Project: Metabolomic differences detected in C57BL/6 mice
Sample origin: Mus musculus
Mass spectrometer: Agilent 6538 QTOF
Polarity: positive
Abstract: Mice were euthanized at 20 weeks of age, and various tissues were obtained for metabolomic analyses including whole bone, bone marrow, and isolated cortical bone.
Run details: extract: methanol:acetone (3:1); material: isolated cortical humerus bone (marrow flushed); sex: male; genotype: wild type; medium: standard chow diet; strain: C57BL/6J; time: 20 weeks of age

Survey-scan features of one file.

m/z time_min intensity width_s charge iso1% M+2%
745.408 4.64 1.6e4 10 1 41 12
345.061 4.64 1.6e4 14 - - -
384.196 4.64 1.3e4 11 2 40 -
392.199 4.66 6.6e4 5 1 17 7
176.159 4.66 6.6e4 7 1 11 -
332.198 4.66 5.8e4 19 - - -
310.218 4.66 4.7e4 10 1 16 -
288.174 4.66 3.6e4 8 - - -
376.221 4.66 1.7e4 10 - - -
436.224 4.69 1.6e4 12 1 26 -
226.037 4.69 1.1e4 8 - - -
242.012 4.69 1.1e4 8 - - -
141.134 4.69 9.3e3 18 - - -
139.121 4.75 2.2e4 19 1 10 -
267.107 4.75 9.1e3 11 - - -
134.016 4.75 8.0e3 11 - - -
162.109 4.78 4.6e4 16 1 7 -
748.516 4.78 1.0e4 10 1 49 -
193.120 4.78 9.8e3 15 1 23 -
132.075 4.80 5.1e5 11 1 6 -
192.121 4.80 9.3e4 14 - - -
176.035 4.80 5.4e4 18 1 6 -
792.543 4.80 2.7e4 8 1 49 20
188.065 4.80 2.6e4 18 1 14 -
114.065 4.80 2.2e4 15 - - -
329.087 4.80 1.5e4 15 - - -
790.527 4.80 1.3e4 7 1 51 -
788.514 4.80 1.2e4 11 - - -
154.056 4.82 9.7e4 8 1 5 -
170.028 4.82 7.6e4 11 1 6 -
764.510 4.82 2.2e4 8 1 47 -
285.124 4.82 1.8e4 7 - - -
307.108 4.82 1.2e4 11 1 12 -
768.544 4.82 9.8e3 8 1 40 -
333.201 4.82 9.3e3 18 - - -
786.494 4.82 8.8e3 12 1 52 -
814.527 4.82 8.6e3 12 1 57 25
120.078 4.84 4.3e5 16 1 10 -
103.053 4.84 8.1e4 11 - - -
182.075 4.84 2.3e4 12 1 11 -
208.112 4.84 2.1e4 10 1 12 -
203.135 4.84 1.3e4 8 - - -
131.046 4.84 1.2e4 12 - - -
766.531 4.84 9.1e3 7 1 41 -
136.074 4.87 1.3e5 10 - - -
165.050 4.87 5.1e4 11 - - -
166.083 4.87 3.0e4 11 - - -
119.048 4.87 3.0e4 10 - - -
414.202 4.87 2.8e4 10 1 20 -
789.433 4.87 2.7e4 8 - - -
805.411 4.87 2.6e4 8 1 35 18
107.045 4.87 2.3e4 10 - - -
147.041 4.87 1.9e4 10 - - -
118.082 4.87 1.9e4 10 - - -
226.043 4.87 1.7e4 14 - - -
210.048 4.87 1.3e4 19 - - -
414.698 4.87 1.0e4 5 2 55 -
406.214 4.89 4.8e4 8 2 36 -
387.277 4.89 3.8e4 10 1 20 -
354.244 4.89 3.0e4 11 1 20 -
420.254 4.89 9.6e3 14 1 26 -
100.109 4.91 1.3e5 31 1 9 -
398.270 4.91 2.1e4 10 1 23 -
129.098 4.91 9.6e3 8 - - -
585.369 4.91 8.7e3 8 - - -
365.293 4.94 5.5e4 8 1 25 -
317.153 4.94 1.2e4 11 1 24 -
128.140 4.94 1.0e4 18 - - -
192.155 4.94 9.2e3 22 1 14 -
229.149 4.96 6.2e4 18 - - -
485.351 4.96 1.8e4 10 - - -
442.295 4.96 1.6e4 7 1 25 -
174.143 4.96 1.2e4 11 - - -
130.048 4.96 1.1e4 12 - - -
173.199 4.96 9.9e3 7 - - -
214.003 4.98 2.6e4 14 1 6 -
192.020 4.98 1.4e4 10 - - -
229.976 4.98 1.2e4 14 - - -
123.088 5.00 2.0e5 195 - - -
166.128 5.00 8.7e3 5 - - -
164.024 5.03 4.5e4 12 - - -
179.997 5.03 2.7e4 12 - - -
125.087 5.05 1.0e5 106 - - -
138.101 5.05 1.0e5 49 - - -
357.209 5.05 2.6e4 11 1 16 -
152.115 5.05 1.2e4 105 - - -
112.895 5.09 1.2e4 27 - - -
428.227 5.12 4.5e4 10 2 39 -
833.464 5.12 2.4e4 10 1 45 -
436.209 5.12 1.0e4 10 2 45 -
849.434 5.12 1.0e4 8 1 48 22
150.012 5.14 2.0e4 15 - - -
154.021 5.18 1.1e4 12 - - -
836.530 5.21 1.3e4 20 - - -
116.069 5.23 1.1e5 12 1 6 -
160.031 5.23 4.5e4 14 1 8 -
176.002 5.25 9.6e3 14 - - -
450.237 5.34 4.5e4 10 2 47 -
877.485 5.34 1.5e4 8 1 41 15
458.228 5.34 1.1e4 8 2 40 -
